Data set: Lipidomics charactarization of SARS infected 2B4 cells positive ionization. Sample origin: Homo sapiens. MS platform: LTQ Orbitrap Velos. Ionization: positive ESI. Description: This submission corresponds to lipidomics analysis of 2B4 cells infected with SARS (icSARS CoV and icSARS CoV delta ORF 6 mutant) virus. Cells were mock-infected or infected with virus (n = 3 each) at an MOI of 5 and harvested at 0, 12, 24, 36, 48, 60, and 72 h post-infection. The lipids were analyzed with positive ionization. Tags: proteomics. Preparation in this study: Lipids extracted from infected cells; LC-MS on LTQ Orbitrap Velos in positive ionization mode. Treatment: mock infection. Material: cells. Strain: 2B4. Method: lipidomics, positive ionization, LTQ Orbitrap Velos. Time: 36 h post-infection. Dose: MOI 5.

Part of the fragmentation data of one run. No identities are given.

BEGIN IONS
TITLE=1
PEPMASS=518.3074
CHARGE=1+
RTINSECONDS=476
501.1819 100
500.2986 93
509.3538 46
377.1662 43
442.2442 41
483.2226 40
477.8752 33
431.2039 19
457.8154 17
476.9356 14
501.9624 14
459.1210 13
506.8706 12
474.2438 11
488.2845 11
418.2583 8
424.2821 8
482.1168 8
END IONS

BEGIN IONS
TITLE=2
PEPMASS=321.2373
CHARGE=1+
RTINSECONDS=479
251.1324 100
303.1461 33
304.0690 13
279.1693 8
291.2410 6
275.2204 6
221.1470 4
293.0999 4
261.1501 3
252.1030 2
285.2451 2
277.0652 2
265.1429 2
END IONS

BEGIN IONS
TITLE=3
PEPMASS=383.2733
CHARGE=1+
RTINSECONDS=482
269.1277 100
313.1292 52
165.0280 27
209.0483 25
247.1166 11
365.1370 7
337.2045 6
269.7659 4
291.1759 2
END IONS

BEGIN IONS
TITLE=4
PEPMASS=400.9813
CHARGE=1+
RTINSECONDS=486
318.9881 100
383.1453 74
281.2012 23
384.1724 21
331.1304 19
371.2155 16
369.0441 16
382.1917 15
365.2935 13
265.0535 12
385.9318 11
391.8423 9
355.2257 8
287.1823 8
195.1499 7
201.1074 7
392.7799 6
336.9699 6
END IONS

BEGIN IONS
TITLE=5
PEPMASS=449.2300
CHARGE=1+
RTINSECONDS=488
393.0810 100
432.1654 78
431.1900 74
433.0997 17
440.0052 15
449.2297 14
315.0502 13
405.1703 11
440.9698 11
419.3082 10
414.1649 9
403.3559 7
401.3016 6
335.0033 6
413.0677 5
421.0698 5
313.2062 5
430.3401 5
END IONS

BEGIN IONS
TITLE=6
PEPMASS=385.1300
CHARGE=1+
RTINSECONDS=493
302.9773 100
270.1049 11
220.8993 11
367.1375 9
314.1356 6
269.1209 6
165.0150 3
209.0093 3
210.0346 3
313.0968 2
166.0049 2
END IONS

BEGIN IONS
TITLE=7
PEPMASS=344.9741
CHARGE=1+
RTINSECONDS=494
327.1339 100
328.1638 18
285.1645 12
326.1298 12
329.0333 11
309.1888 10
314.9921 8
301.1164 7
289.2144 7
299.2405 6
313.1199 5
317.1428 5
173.0800 5
241.1489 5
310.2695 4
242.0764 4
303.1409 4
269.0807 3
END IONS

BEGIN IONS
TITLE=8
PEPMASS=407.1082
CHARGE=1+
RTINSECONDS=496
325.0053 100
389.1245 72
398.2604 19
390.1692 15
347.1127 9
361.2389 9
363.1750 7
351.1609 6
375.1273 5
273.1145 5
337.2380 5
326.0554 4
345.2627 4
371.2719 4
379.1860 4
331.1293 4
372.2929 4
279.1814 4
END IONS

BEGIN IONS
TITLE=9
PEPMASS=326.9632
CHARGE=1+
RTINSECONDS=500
309.1323 100
271.0621 63
250.9637 48
281.1267 23
308.2883 12
233.0882 12
297.0309 8
257.1196 7
253.1382 7
291.2294 7
310.1735 6
133.1348 6
283.2068 5
174.9880 4
267.2039 4
299.1375 4
177.1375 4
285.2155 3
END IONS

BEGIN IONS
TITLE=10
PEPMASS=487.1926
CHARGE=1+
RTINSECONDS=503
119.0155 100
469.1266 71
487.1923 22
470.0815 19
441.2295 17
457.1770 15
443.2190 12
451.2948 10
367.1783 8
431.2570 7
251.0511 7
471.0816 7
477.9280 7
381.2468 6
444.9527 6
417.2129 5
351.1545 5
337.0706 5
END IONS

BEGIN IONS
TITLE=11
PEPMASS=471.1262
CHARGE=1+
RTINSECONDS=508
453.1998 100
441.2934 70
454.1562 42
401.3063 22
411.0638 21
371.2741 19
425.2137 17
461.9819 15
443.2358 12
119.1004 11
434.9785 10
427.3476 10
409.1703 9
452.4607 9
412.9300 9
415.2256 8
462.8123 8
439.0162 8
END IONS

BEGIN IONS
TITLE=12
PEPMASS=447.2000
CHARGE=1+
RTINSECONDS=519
119.0452 100
151.0421 32
279.0742 23
327.0627 19
429.1891 16
413.1707 13
133.0008 11
295.0699 11
431.0744 10
430.1855 9
251.0876 8
309.0468 7
253.1614 5
126.9575 5
277.0827 4
106.0574 4
121.0390 3
117.0489 3
END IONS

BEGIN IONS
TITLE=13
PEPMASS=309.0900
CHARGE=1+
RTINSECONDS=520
291.1254 100
133.0205 28
253.0419 21
235.0971 15
227.1338 14
281.1814 14
263.2750 13
292.1676 13
73.0942 12
207.1212 10
159.0473 10
249.2166 8
273.2138 8
233.1889 7
239.2599 6
267.1617 5
265.1618 5
221.1576 5
END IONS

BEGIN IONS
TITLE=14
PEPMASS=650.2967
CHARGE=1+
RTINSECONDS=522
632.3235 100
615.3369 91
633.2939 91
587.2854 35
606.2553 35
569.3759 34
623.2824 24
465.3737 23
634.1636 18
439.2292 18
642.0128 13
559.2542 13
541.2126 13
605.2941 13
607.2573 12
635.0830 12
291.2750 10
412.1608 10
END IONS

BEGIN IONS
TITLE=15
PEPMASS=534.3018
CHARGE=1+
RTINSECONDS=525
517.1742 100
499.2501 52
516.1659 49
525.3526 16
490.4371 9
526.3419 7
473.3320 6
429.2563 6
504.3597 5
440.2214 5
488.1477 5
489.2419 5
471.2703 5
528.2908 5
492.8560 4
399.0272 4
369.2393 4
338.3294 4
END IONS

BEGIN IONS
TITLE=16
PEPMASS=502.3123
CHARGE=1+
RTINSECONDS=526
485.2462 100
484.2203 75
472.2367 32
361.3013 30
493.9073 26
493.0089 24
467.2310 23
459.2750 11
456.1920 10
429.3159 9
458.3216 9
426.1671 7
442.2950 7
486.0918 6
460.8691 6
441.2734 6
411.2224 6
454.4373 6
END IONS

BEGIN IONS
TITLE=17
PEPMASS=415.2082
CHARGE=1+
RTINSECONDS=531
119.0437 100
295.0856 27
397.1346 19
398.1289 8
277.0674 7
126.9623 6
133.0050 5
279.0727 3
247.0549 3
91.0351 3
229.0475 2
151.0655 2
259.1529 2
326.8918 2
END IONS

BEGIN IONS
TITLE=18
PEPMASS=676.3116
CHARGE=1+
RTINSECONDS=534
659.2004 100
658.1152 98
603.2391 50
641.2616 44
541.2087 19
491.3534 12
184.0371 9
585.2592 9
575.3940 9
623.3120 9
640.1115 8
485.2336 8
630.3276 8
557.2625 7
559.3849 7
660.0790 7
578.4429 6
632.3609 6
END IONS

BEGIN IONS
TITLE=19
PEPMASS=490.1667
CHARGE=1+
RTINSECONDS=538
119.0162 100
472.1625 96
396.0961 43
473.1731 29
444.2477 29
132.9680 27
413.1335 25
455.2163 18
265.0378 17
340.0488 16
427.1164 15
246.0192 12
295.0223 11
148.9777 11
205.0023 10
299.0501 10
279.1132 10
135.0667 9
END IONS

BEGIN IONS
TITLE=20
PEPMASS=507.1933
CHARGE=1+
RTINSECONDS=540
490.1630 100
427.1581 34
489.2414 14
472.1872 9
451.0287 4
477.2354 3
461.2325 3
488.5027 3
447.2746 2
498.1400 2
END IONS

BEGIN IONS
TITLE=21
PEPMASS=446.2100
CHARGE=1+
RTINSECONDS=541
429.1511 100
430.0340 19
428.1695 13
235.0349 10
411.1151 7
END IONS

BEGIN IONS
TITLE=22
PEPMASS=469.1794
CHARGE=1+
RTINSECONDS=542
469.1860 100
451.2339 91
452.3183 24
319.0886 19
375.1113 16
413.1316 10
423.1734 8
460.7345 8
433.2145 7
347.1299 7
425.2393 7
439.1619 7
369.1565 7
367.2126 4
385.2076 4
355.1667 4
434.1620 4
441.2425 4
END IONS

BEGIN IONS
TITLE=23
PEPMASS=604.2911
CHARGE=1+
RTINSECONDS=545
587.2766 100
569.2574 92
586.2953 75
265.2117 64
513.1938 24
321.2233 21
319.2743 20
595.4610 18
529.4811 14
266.2470 12
341.2725 12
543.3777 12
247.2483 12
561.2094 12
485.2201 11
547.7964 11
342.3123 10
574.3724 10
END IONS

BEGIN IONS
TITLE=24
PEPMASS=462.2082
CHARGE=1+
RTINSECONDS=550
445.1591 100
444.1224 29
427.1493 9
406.2343 5
418.2469 4
453.2142 4
416.1541 4
311.0949 3
453.8438 2
455.9946 2
END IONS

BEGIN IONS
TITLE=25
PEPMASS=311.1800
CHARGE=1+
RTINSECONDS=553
293.1482 100
209.0874 55
265.1304 15
255.1030 12
279.1757 9
191.0617 8
227.0974 7
149.0560 7
147.0283 7
294.1736 6
129.0099 5
275.1158 5
165.0593 4
283.1712 4
237.1289 3
111.0692 2
END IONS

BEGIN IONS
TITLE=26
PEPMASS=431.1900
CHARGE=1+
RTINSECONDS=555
119.0577 100
135.0089 78
281.1520 77
413.1964 54
343.1684 23
311.1274 21
295.0782 19
325.1776 17
267.1396 16
320.8924 15
280.1138 13
319.0052 11
133.0407 10
279.1050 10
412.2089 10
387.2415 8
120.0453 8
126.9983 6
END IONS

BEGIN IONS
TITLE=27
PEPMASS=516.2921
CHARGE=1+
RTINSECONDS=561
499.1694 100
498.1826 87
460.2656 39
481.2357 37
507.0473 21
470.2012 21
507.9074 17
486.3444 14
480.3675 12
473.2131 10
459.2597 10
462.9862 8
411.2328 8
456.2394 8
423.1563 8
453.2114 8
472.2531 8
405.1510 7
END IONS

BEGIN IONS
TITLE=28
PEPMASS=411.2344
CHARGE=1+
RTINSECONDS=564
393.1999 100
317.0829 64
293.1270 47
355.1388 46
132.9983 44
243.0494 41
237.0630 33
210.1327 23
277.1026 22
394.2758 19
265.0790 18
196.1387 12
261.0607 12
305.0848 10
211.0099 9
275.1068 9
202.1202 8
383.2437 7
END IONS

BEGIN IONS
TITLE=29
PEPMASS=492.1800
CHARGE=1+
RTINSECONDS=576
475.2242 100
474.2451 70
457.1992 27
298.1861 25
415.1234 14
446.2635 14
358.0672 11
456.2483 10
429.1033 10
483.1056 10
476.0168 9
254.1929 8
297.0493 8
279.1656 8
436.3057 7
462.3038 6
283.1541 5
438.1357 5
END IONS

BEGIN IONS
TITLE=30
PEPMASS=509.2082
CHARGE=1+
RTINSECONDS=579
424.1667 100
509.2095 82
453.1694 52
119.0848 9
226.1789 6
409.1435 6
184.0713 5
133.0638 5
491.2134 3
270.2042 3
481.1938 3
465.1913 3
219.0997 2
221.1164 2
104.1062 2
233.1503 2
END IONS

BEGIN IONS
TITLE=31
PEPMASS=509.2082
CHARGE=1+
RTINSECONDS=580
492.1927 100
491.2612 86
453.1725 64
424.1470 32
474.2229 21
481.2440 12
490.4716 11
463.2113 9
465.2148 8
501.1682 7
422.3925 6
433.2138 6
473.3562 6
381.1515 6
429.1128 5
477.1499 5
479.3125 5
435.3071 5
END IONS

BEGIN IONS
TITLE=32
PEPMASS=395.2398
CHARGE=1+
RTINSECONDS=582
221.0539 100
277.1303 39
339.1431 37
377.1866 17
201.0172 16
347.1700 10
295.1558 7
203.0677 6
83.0685 4
175.0511 4
85.0309 4
101.0279 4
261.1900 3
239.0836 3
321.1721 2
365.2087 2
END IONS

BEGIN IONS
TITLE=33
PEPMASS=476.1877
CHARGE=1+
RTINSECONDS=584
119.0199 100
430.1943 78
459.2301 59
458.2133 33
399.1627 32
251.0923 31
413.1881 26
420.2180 25
279.0669 24
356.0406 20
267.1362 17
441.2180 15
297.1045 11
180.0769 7
400.1181 7
133.0363 7
223.1873 6
419.3095 5
END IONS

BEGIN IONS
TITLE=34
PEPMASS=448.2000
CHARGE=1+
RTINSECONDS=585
431.1801 100
430.2174 76
413.2661 21
432.0626 14
235.0371 12
402.2160 10
439.0468 8
429.2648 8
440.0092 8
404.2230 7
392.2679 6
412.1991 6
420.2668 6
297.1971 6
298.1678 6
391.2958 5
393.2173 5
299.1893 5
END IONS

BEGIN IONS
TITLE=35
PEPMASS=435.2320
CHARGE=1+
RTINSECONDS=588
417.1458 100
379.1234 93
418.2103 31
322.9820 23
400.1178 22
399.1550 13
363.1662 10
407.1799 10
389.1716 10
392.1869 9
365.1274 9
320.9383 8
238.0518 7
391.2412 7
269.1180 7
375.1378 6
317.1788 6
301.0963 6
END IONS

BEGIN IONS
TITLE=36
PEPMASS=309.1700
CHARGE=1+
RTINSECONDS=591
291.1463 100
207.0700 40
263.1505 39
249.1444 24
221.1774 18
233.1143 18
253.0961 16
281.1406 14
225.1087 8
273.1136 8
235.0984 8
209.1419 7
239.0757 7
267.1770 6
179.0401 6
279.1494 6
292.0523 6
149.0413 5
END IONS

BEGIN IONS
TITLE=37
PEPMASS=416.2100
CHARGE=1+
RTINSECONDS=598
119.0708 100
120.0478 58
296.0923 25
295.0901 16
126.9957 9
278.0775 7
133.0100 5
277.0891 5
280.1172 3
91.0816 3
134.0117 3
127.9631 3
398.1962 3
247.0596 2
248.0710 2
279.0774 2
END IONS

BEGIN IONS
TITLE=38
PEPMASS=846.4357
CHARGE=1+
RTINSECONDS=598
415.2065 100
661.6127 59
432.2628 54
828.5729 31
811.4250 22
586.6620 17
745.5719 14
459.2604 11
829.5396 11
506.3990 10
759.4973 10
836.3497 9
283.0289 8
757.6135 8
397.2573 7
689.6963 6
583.2529 6
705.4743 6
END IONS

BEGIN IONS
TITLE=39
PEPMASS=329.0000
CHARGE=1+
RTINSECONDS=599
252.9716 100
250.9606 50
199.0293 11
174.9637 10
311.1524 6
293.1129 6
176.9615 5
294.1297 3
200.0201 3
252.0275 2
312.2179 2
END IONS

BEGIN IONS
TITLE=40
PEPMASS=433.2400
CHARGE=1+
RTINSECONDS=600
416.2343 100
415.2436 44
320.9465 18
299.2074 10
322.9609 10
135.0295 8
377.1092 8
387.2595 7
236.0868 6
397.3059 5
235.2147 5
119.0963 5
136.1052 4
363.1985 4
298.2657 4
265.1761 4
389.2527 3
297.1575 3
END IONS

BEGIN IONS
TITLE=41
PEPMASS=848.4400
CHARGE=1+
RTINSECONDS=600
830.4406 100
663.5316 98
831.3700 74
649.5101 64
813.4467 62
747.5588 41
829.7499 31
785.3653 30
416.2294 26
417.2419 25
767.2825 23
761.4968 19
795.4340 19
715.2292 18
433.3246 18
222.0283 15
812.5813 15
788.3048 14
END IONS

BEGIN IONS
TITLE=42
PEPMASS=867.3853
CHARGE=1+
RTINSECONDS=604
437.1636 100
867.3948 18
849.4054 16
850.4440 9
607.6186 8
585.5421 7
453.2099 6
832.3671 4
682.6720 3
807.4875 3
837.3881 2
835.3384 2
END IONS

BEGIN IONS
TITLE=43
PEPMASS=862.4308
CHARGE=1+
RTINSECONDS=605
677.5839 100
844.4498 87
827.4831 79
862.4362 76
845.4643 47
651.6044 21
602.5716 16
695.2194 13
283.0840 12
764.5978 12
819.4553 11
849.3815 11
775.4778 10
826.5688 9
725.2698 9
799.3412 8
818.6339 7
809.5317 7
END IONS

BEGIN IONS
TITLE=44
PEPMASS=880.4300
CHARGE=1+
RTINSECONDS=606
665.3218 100
845.4595 26
450.2425 24
862.3563 23
863.4295 15
695.6335 7
711.4014 6
793.4368 6
827.4811 6
844.4631 5
809.2037 4
820.5130 3
620.5530 3
837.5160 3
383.1009 2
789.5956 2
281.1451 2
744.9947 2
END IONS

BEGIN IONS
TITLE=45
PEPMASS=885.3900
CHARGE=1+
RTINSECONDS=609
454.1973 100
625.5360 80
455.1755 70
453.1805 64
283.0056 33
603.5117 19
867.5042 6
868.4721 5
627.4880 4
624.5676 4
850.6604 3
839.3253 3
734.3577 3
623.6993 3
341.3214 2
369.3337 2
END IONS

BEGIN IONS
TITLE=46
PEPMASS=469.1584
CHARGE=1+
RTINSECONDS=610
319.0805 100
451.2013 13
321.0604 9
452.2150 3
297.0732 2
409.1845 2
423.1474 2
132.9822 2
END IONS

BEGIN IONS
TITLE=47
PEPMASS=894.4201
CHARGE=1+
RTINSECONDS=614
894.4189 100
877.4247 59
876.3904 59
859.4346 56
612.5028 34
634.5547 32
760.4087 31
611.5690 23
858.3671 22
633.5321 18
841.4261 16
803.3892 14
850.4719 13
709.7687 12
759.3469 11
695.4005 11
283.0053 10
651.5715 10
END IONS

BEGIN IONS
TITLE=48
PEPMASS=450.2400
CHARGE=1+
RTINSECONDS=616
433.1945 100
432.3223 26
394.1182 10
383.2424 10
415.2755 7
404.2684 4
299.1870 4
431.3426 3
414.2776 3
361.1741 3
380.2437 3
441.5184 3
393.2018 3
237.2159 3
387.1615 2
379.2147 2
112.9734 2
377.1379 2
END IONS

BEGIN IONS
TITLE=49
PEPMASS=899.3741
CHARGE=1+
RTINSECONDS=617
881.4678 100
639.4294 76
882.4761 36
453.1588 29
617.4297 25
864.4370 17
839.6681 15
601.4003 15
812.7680 14
469.2975 12
823.2794 12
487.2152 9
810.4843 9
853.3582 9
282.9808 8
888.0874 8
301.0042 8
593.3354 7
END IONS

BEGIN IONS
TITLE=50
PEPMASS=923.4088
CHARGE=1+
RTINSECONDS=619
663.5572 100
905.4318 85
773.2970 31
906.7019 30
649.6652 13
714.4669 12
298.9463 12
863.7675 11
880.3029 11
627.5531 11
567.2082 10
915.0345 9
893.5285 9
879.4372 9
867.3644 9
585.2556 9
667.2381 9
662.7093 8
END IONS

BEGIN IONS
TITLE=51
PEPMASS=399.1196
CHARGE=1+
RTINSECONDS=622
399.1170 100
381.1792 75
297.1068 38
187.0915 22
119.0381 21
299.1129 20
249.0627 19
213.0388 14
363.1740 8
329.0858 7
195.0426 7
132.9922 7
382.2018 6
353.1862 6
343.0527 6
357.1124 4
371.1566 4
263.1513 4
END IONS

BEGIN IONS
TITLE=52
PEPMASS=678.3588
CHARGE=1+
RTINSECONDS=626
661.3834 100
493.2862 42
660.4971 38
183.9972 24
678.3649 15
643.4364 13
659.7469 5
635.3512 4
622.2889 3
632.2365 3
583.9688 2
662.3286 2
549.4471 2
642.3983 2
265.0735 2
591.3787 2
467.2720 2
END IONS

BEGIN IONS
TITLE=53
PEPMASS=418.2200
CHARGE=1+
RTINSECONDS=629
119.0274 100
120.0291 97
121.0263 31
400.2992 31
401.1889 30
298.0618 29
297.0660 25
383.1485 12
296.0944 9
267.0533 8
279.0522 7
280.0399 7
127.9567 6
126.9618 6
134.0237 6
128.9537 6
122.0720 5
134.9995 4
END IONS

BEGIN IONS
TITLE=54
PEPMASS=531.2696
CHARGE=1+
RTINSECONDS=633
411.1575 100
307.0822 72
235.1049 66
397.1857 54
119.0505 32
243.0502 30
132.9877 29
279.0743 16
261.0642 11
237.1249 9
247.1430 6
217.0622 6
295.0810 5
157.0204 4
199.0469 4
277.0763 4
245.0596 4
151.0039 3
END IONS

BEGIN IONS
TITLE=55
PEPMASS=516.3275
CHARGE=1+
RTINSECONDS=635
499.2621 100
498.2494 26
481.2612 22
415.1556 21
486.2385 11
137.9333 8
382.2355 7
460.2506 7
375.2509 6
472.2052 4
456.1767 4
470.2548 4
416.2618 4
480.3712 4
453.1447 3
497.5743 3
417.1246 3
500.2669 2
END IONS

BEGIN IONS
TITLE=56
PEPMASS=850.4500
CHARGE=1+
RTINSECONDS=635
553.2603 100
651.5389 61
437.1322 23
833.3425 17
417.2634 15
665.5979 11
433.2691 11
418.1572 8
549.5554 6
554.2097 6
415.3084 5
815.7094 5
717.1030 5
790.8004 5
434.1524 5
436.2051 4
575.5049 4
779.3574 4
END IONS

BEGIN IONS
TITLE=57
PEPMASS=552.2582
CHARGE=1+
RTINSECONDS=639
534.2515 100
137.9602 49
535.2704 27
119.9819 15
415.2119 11
516.2399 11
517.2598 5
479.1752 4
543.4601 3
418.1316 3
END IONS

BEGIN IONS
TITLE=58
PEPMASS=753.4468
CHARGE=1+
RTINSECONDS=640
736.4372 100
693.4885 96
735.4857 66
339.2422 62
718.3391 27
293.1387 21
437.2062 18
233.1348 17
279.1144 13
721.3861 12
709.4546 12
697.2045 11
338.4133 9
717.4166 9
694.6506 9
707.3027 8
723.1919 8
690.2961 6
END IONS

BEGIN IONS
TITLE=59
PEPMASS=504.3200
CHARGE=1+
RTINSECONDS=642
487.2602 100
469.2280 26
486.3790 22
415.1679 20
459.2852 8
419.2459 6
430.1974 5
488.0423 4
363.1653 3
460.3380 3
417.2773 3
448.2539 3
458.2068 2
495.5404 2
429.3662 2
353.2288 2
416.1824 2
403.3954 2
END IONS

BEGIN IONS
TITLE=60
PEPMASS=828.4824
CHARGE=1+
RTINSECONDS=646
629.5344 100
643.6111 29
810.3943 21
811.4141 19
628.5992 18
793.3795 16
627.5599 10
741.5339 7
414.4001 6
775.4801 5
792.7189 4
695.1273 3
437.2537 3
784.4918 3
737.4448 3
730.6902 2
413.2231 2
785.3356 2
END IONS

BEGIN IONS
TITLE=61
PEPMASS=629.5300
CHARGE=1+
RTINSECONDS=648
341.2665 100
342.2639 80
343.2806 48
612.1979 39
345.2299 36
611.2806 12
271.1886 11
289.1990 8
267.2881 8
203.1754 6
573.3409 6
613.2779 6
555.4804 5
594.3192 5
270.2206 5
175.1158 4
163.1568 4
346.2404 4
END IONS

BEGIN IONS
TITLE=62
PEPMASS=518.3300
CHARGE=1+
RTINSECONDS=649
501.1985 100
483.2596 46
500.2099 33
415.1659 13
472.1590 6
475.4022 5
377.1800 5
462.2238 5
502.0896 4
371.0921 3
467.3675 3
482.3722 3
443.4022 3
445.1446 3
281.0458 3
442.2514 3
473.2469 3
490.2279 2
END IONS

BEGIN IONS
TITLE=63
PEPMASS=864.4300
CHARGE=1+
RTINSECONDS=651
679.6555 100
847.5283 99
846.3847 91
653.6487 63
829.4650 21
777.4563 15
728.3169 13
763.4633 12
808.7000 12
680.6558 11
665.5231 11
678.7678 11
540.7461 11
729.4672 11
828.6357 10
604.6846 10
811.5242 9
563.3174 7
END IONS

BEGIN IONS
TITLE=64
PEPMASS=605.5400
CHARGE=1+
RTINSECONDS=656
265.2105 100
267.2172 35
588.3454 24
321.2494 21
531.5271 20
247.2159 18
494.2656 17
587.2832 17
266.1958 12
570.3187 9
249.1739 9
135.0371 9
491.0669 8
165.0896 7
549.5453 6
149.0836 6
341.3413 6
137.0714 5
END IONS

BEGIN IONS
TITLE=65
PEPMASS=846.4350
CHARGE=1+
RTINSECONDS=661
415.1622 100
432.1747 84
661.6288 28
563.5577 8
748.7503 7
829.5300 7
586.6512 7
837.5509 7
397.1913 6
828.5151 6
637.4339 6
508.2291 5
281.1709 5
704.6893 5
540.0580 4
814.7228 4
816.3987 4
827.4229 4
END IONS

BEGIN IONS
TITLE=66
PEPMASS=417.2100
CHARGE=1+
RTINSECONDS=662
119.0432 100
120.0315 67
297.0897 26
121.0116 20
296.0824 19
126.9791 8
279.0847 8
278.0581 5
399.1944 5
133.0047 5
295.0620 4
133.9699 4
127.9922 4
281.0883 4
91.0737 3
280.1209 3
249.0509 3
128.9597 2
END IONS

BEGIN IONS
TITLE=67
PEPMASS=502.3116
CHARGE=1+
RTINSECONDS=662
485.2703 100
415.2088 13
484.1724 12
429.2083 9
467.3109 8
361.2551 4
195.1232 4
472.3947 2
428.3177 2
411.1000 2
END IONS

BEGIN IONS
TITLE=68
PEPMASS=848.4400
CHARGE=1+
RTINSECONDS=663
830.4742 100
831.5069 92
747.5690 73
663.5685 60
649.4586 44
416.3031 39
433.2401 35
813.4513 29
840.7820 24
221.9953 24
417.2390 24
735.3218 20
629.2617 20
415.2496 16
383.1575 15
637.5946 15
713.2781 14
812.3541 14
END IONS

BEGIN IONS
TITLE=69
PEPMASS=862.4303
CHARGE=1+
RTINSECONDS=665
677.6031 100
844.5687 45
845.3452 42
827.3154 31
655.6243 24
651.6041 24
786.3975 17
520.6758 17
736.2351 16
283.0096 13
807.2783 13
792.2266 11
208.0537 10
538.3365 10
726.7029 9
781.3734 9
711.2505 9
843.4143 8
END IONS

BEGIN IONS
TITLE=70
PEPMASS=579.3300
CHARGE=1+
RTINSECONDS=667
544.2751 100
562.2756 20
561.2698 8
394.1992 6
543.4862 4
489.1043 3
393.2069 3
209.0590 3
266.2054 3
265.1693 3
END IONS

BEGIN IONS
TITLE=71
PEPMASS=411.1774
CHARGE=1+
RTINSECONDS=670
132.9917 100
261.0266 31
243.0083 28
393.1827 15
111.0043 10
277.0388 8
105.0302 3
392.2773 3
394.2309 2
END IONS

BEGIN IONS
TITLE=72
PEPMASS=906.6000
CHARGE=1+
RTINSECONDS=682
888.4224 100
646.6313 87
605.6373 71
889.4517 46
721.6766 28
850.5557 27
871.5347 26
870.7353 25
647.4615 24
286.9770 22
759.5618 20
747.6816 18
604.7123 17
844.6093 17
706.5250 15
843.2446 14
692.5952 14
628.6093 14
END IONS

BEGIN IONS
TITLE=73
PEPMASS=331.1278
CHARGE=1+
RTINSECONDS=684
275.0300 100
313.1592 67
174.9786 49
231.0148 33
312.1955 12
303.1545 11
285.1219 10
249.0947 9
83.0629 8
295.1332 8
227.0049 6
180.9754 6
287.1139 6
252.9757 6
289.1418 5
271.1764 5
302.1557 4
314.1239 4
END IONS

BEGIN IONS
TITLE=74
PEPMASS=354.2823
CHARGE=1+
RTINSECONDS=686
103.0560 100
175.0549 82
337.1472 49
267.0361 3
END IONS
